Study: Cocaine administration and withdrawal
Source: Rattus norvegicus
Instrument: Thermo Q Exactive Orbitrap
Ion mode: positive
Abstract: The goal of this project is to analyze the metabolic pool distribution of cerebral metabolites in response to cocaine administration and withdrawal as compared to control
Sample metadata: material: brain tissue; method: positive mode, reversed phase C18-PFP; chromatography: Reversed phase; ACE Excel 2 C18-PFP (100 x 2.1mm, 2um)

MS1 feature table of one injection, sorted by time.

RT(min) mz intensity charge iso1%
0.51 146.3 9.3e5 - -
0.51 154.6 1.4e5 - -
0.55 105.1 8.1e5 - -
0.55 138.9 6.9e5 - -
0.55 234.0 1.9e5 - -
0.55 123.0 5.6e6 1 14
0.55 150.9 3.2e6 1 17
0.55 136.9 2.3e6 - -
0.55 164.8 1.4e6 - -
0.55 218.8 9.5e5 1 27
0.55 119.1 6.5e5 - -
0.55 138.0 5.6e5 - -
0.55 178.8 4.2e5 - -
0.55 166.1 3.8e5 - -
0.55 180.9 2.1e5 - -
0.55 121.1 1.9e5 - -
0.55 149.1 1.4e5 - -
0.55 106.1 1.3e5 - -
0.56 166.9 6.4e5 - -
0.56 89.2 4.6e5 - -
0.56 232.8 4.3e5 - -
0.56 234.9 1.9e5 - -
0.56 246.8 1.6e5 - -
0.56 163.0 1.4e5 - -
0.57 133.1 4.6e5 1 15
0.57 103.3 1.1e6 1 14
0.58 147.1 3.6e6 1 8
0.62 274.9 2.7e5 - -
0.62 342.8 2.1e5 - -
0.62 290.9 1.6e5 - -
0.62 426.7 1.5e5 - -
0.62 510.7 1.4e5 - -
0.62 578.6 1.3e5 - -
0.63 168.9 6.4e5 - -
0.63 191.0 5.3e5 - -
0.63 107.1 4.6e5 - -
0.63 207.0 3.4e5 1 14
0.63 494.7 1.7e5 1 23
0.63 358.8 1.6e5 - -
0.63 326.8 1.6e5 - -
